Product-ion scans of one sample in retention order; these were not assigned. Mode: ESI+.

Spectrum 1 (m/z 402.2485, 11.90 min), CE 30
strong (>30%): 53.2952 60.6743 66.4743 67.5030 70.1072 75.7797 94.4095 102.1281 126.3055 155.9258 193.6811 238.5130

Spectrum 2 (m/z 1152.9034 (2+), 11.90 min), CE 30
strong (>30%): 570.5512 592.5286 593.5329 716.5212 717.5260 775.5947 776.6002 777.5982
medium (5-30%): 348.8299 362.5775 571.5563 1529.1724 1530.2528

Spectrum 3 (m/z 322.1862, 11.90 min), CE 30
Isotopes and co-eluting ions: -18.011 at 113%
strong (>30%): 51.3836 56.6435 68.5054 108.4797

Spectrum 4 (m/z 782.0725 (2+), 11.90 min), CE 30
strong (>30%): 184.0730 464.3153 511.3884
medium (5-30%): 384.9002 465.3170 482.2204 512.3921 512.9420 795.0765 797.7804 1439.0420

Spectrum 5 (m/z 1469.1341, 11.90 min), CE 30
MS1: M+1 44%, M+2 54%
strong (>30%): 184.0732
medium (5-30%): 185.0756 191.3125 753.6174

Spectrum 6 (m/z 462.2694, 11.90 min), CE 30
strong (>30%): 54.4031 60.8181 91.4299 95.4225

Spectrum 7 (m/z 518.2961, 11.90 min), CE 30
strong (>30%): 165.2012 198.8464 295.9273 300.3390

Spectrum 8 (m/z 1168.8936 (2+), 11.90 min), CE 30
strong (>30%): 184.0732
medium (5-30%): 182.1492 427.2312 500.3502 511.3918 592.5350 612.8333 753.6156 775.5945 1495.3440

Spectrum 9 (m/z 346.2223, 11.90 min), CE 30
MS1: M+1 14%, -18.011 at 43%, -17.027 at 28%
strong (>30%): 52.9298 98.9759 102.0431 191.9881 283.1302 297.2137

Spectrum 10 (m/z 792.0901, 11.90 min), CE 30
strong (>30%): 86.0965 162.9556 184.0732 732.4975
medium (5-30%): 90.1029 146.9819 391.2352 575.0455 733.5010

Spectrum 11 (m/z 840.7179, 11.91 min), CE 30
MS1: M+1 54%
strong (>30%): 184.0735
medium (5-30%): 183.9849 264.8949 310.1494 420.3723 837.7778

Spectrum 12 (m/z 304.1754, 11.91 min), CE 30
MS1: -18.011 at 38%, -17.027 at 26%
strong (>30%): 59.7227 59.8000 64.8106 72.1785 125.0977

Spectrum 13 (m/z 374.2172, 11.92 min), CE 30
strong (>30%): 50.2641 88.1117 255.9736 275.9905

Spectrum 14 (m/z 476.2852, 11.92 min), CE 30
strong (>30%): 51.8538 57.7330 60.8066 66.6654 87.3997 360.2009 400.2576

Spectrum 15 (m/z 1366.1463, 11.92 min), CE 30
strong (>30%): 173.1710 402.3576 486.9935 684.5706

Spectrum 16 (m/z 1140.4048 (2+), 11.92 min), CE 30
strong (>30%): 184.0733 775.5957
medium (5-30%): 228.6396 275.9288 459.7897 511.3792 592.5270 753.6183 857.7133

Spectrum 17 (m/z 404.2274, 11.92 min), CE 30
strong (>30%): 70.9963 88.1116 113.0030 118.8765 127.0774 225.2393 383.0810

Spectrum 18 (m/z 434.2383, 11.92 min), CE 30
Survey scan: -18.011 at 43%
strong (>30%): 63.5700 78.5395 94.6503 226.1082

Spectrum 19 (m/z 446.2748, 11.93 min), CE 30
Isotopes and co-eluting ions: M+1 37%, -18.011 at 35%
strong (>30%): 51.9861 88.1120 107.8624 123.0105 161.0190

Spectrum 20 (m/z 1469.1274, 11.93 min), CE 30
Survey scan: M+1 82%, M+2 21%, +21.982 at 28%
strong (>30%): 184.0730
medium (5-30%): 185.0763 194.0798 750.7864

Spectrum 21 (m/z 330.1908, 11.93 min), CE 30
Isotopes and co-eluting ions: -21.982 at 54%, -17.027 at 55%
strong (>30%): 59.9964 60.8087 62.6842 64.5852 150.4018 160.7743 202.3338 245.4097

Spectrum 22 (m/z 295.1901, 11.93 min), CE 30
strong (>30%): 53.4075 98.9405 104.9947 118.5967 231.7229

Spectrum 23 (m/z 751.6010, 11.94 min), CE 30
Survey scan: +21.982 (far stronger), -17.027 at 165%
strong (>30%): 184.0731
weak (<5%): 86.0961

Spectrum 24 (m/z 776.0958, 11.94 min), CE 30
strong (>30%): 146.9816 592.5291
medium (5-30%): 86.0963 184.0732 570.5469 571.5505 593.5325 716.5204 717.5254
weak (<5%): 185.0771 474.2952

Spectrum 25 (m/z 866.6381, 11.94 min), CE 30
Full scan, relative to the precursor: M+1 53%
strong (>30%): 184.0732
medium (5-30%): 106.2824 202.1193 330.2532

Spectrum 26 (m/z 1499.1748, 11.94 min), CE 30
strong (>30%): 184.0730
medium (5-30%): 746.5746
weak (<5%): 184.0518 292.2800 753.6100 816.7802

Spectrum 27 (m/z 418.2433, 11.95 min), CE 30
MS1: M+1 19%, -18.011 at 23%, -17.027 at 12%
strong (>30%): 56.2508 73.4373 88.1123 123.7100 133.5105 225.3409 228.8281 231.3041 249.2822

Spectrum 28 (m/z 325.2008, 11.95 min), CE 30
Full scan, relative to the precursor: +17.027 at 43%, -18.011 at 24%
strong (>30%): 53.1060 56.4798 73.4161 116.9139 124.0338 169.0861 203.4619

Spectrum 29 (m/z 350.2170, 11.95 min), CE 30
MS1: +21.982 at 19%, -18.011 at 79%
strong (>30%): 103.0441 154.1485 201.7766 204.1423 248.9954 273.7426 288.9785 328.9149 329.2692

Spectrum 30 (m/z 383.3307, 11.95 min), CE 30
strong (>30%): 383.3308
medium (5-30%): 166.0486 192.9388 225.8575

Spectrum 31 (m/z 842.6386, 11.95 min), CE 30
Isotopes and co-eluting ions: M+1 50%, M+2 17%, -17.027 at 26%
strong (>30%): 184.0732
medium (5-30%): 107.1332 180.1716 667.7939 801.8925

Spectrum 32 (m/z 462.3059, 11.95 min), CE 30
strong (>30%): 54.9389 88.1121 97.0648 342.0452

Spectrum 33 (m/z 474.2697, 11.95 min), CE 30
strong (>30%): 88.1120 125.0000 247.9493 352.8422

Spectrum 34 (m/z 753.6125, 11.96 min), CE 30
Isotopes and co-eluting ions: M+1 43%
strong (>30%): 184.0733
weak (<5%): 86.0962

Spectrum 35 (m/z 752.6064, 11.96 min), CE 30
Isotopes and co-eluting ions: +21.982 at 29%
strong (>30%): 184.0733
weak (<5%): 86.0962

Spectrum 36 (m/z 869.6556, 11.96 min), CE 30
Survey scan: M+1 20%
strong (>30%): 184.0734
medium (5-30%): 185.0770 300.0138 464.3142 511.3937 811.6041
weak (<5%): 104.1070

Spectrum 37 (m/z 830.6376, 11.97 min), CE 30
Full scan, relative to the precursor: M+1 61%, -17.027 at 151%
strong (>30%): 184.0730 647.4979
medium (5-30%): 146.9819 502.3192 648.5084 772.5835
weak (<5%): 100.8689 113.8933 114.9156 218.8522 433.2648

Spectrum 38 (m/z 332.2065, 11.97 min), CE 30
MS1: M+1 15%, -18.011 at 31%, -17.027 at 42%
strong (>30%): 55.0750 55.6367 55.8043 55.9402 88.1119 123.5797

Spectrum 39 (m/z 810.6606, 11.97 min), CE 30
strong (>30%): 184.0733
weak (<5%): 86.0963

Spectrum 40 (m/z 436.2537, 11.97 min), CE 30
strong (>30%): 149.0230
medium (5-30%): 57.0695 106.9768 167.0339 196.9008 204.9024 248.9057 329.1117

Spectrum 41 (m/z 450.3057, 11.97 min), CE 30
strong (>30%): 88.1120 123.0800 144.1836 248.0571 362.9986
medium (5-30%): 154.0198

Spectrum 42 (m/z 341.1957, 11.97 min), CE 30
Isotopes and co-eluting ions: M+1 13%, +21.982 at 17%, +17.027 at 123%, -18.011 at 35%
strong (>30%): 51.9817 128.0889 176.8828 307.7823

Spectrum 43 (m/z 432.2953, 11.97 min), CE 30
strong (>30%): 88.1119
medium (5-30%): 88.0770 108.9747 159.0636 160.9966 180.0811 207.0669 230.8297 304.1161 307.1449

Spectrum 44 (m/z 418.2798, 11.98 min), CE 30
strong (>30%): 56.5827 88.1120 113.7435 123.0804 153.0954

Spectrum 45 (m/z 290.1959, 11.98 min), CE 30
strong (>30%): 53.9664 112.9966 169.0864
medium (5-30%): 108.9156 113.0588

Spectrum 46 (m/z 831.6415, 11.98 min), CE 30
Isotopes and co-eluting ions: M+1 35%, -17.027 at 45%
strong (>30%): 146.9815 184.0729 649.5156 773.5060
medium (5-30%): 92.1219 95.0853 289.7777 491.2495 591.3800 627.5342 648.5068 716.2044
weak (<5%): 111.1090 203.1481

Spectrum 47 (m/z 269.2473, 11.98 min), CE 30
strong (>30%): 98.9205 112.9496 137.1310 198.9879

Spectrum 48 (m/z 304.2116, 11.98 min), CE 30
strong (>30%): 70.8866 133.9696 134.8977 165.1507

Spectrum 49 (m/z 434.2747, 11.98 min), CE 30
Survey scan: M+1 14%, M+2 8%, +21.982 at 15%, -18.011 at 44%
strong (>30%): 74.0967 88.1119 135.0501 209.2088

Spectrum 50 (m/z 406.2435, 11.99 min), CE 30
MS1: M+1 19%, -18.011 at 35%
strong (>30%): 88.1119 185.1234 238.0787 289.1024

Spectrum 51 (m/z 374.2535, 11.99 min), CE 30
strong (>30%): 59.0600 66.0798 88.1123 100.0315 360.3587

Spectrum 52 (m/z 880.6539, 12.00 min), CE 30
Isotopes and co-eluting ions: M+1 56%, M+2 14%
strong (>30%): 184.0731
medium (5-30%): 523.3445 560.6647 822.5976
weak (<5%): 104.1262 105.0182 112.9648 330.3634 647.1508

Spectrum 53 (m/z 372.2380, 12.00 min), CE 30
strong (>30%): 67.0440 88.1120 176.0889 276.2359 305.2508

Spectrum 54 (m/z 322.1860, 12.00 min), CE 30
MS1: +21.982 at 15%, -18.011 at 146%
strong (>30%): 54.2748 82.4488 99.0439 235.5618

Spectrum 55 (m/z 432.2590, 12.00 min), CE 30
strong (>30%): 62.8890 88.1122 212.1770 274.7706

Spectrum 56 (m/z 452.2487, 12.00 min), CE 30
strong (>30%): 61.2244 74.0807 80.7073 309.7979

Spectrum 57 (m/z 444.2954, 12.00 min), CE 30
strong (>30%): 51.7432 53.4570 77.2135 102.1275 361.0934

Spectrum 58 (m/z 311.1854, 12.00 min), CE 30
strong (>30%): 86.0002 123.0797 204.9195 249.1119 269.8662

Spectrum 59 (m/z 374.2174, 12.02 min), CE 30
strong (>30%): 54.0742 88.1118 97.0646 222.9887 255.2383

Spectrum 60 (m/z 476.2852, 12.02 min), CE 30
strong (>30%): 65.4193 68.2208 75.1655 82.5744 88.1120 122.4782 169.5662 241.4033 309.2812

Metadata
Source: Caenorhabditis elegans
MS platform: Thermo Orbitrap ID-X Tribrid
Material: whole worms (day 1 adults)
Genotype: osm-8(dr170) mutant
Medium: NGM plates with OP50, 51 mM NaCl
Method: positive mode lipidomics, C18
Time: day 1 adult
Sample: sample source: C.Elegans tissue
Project: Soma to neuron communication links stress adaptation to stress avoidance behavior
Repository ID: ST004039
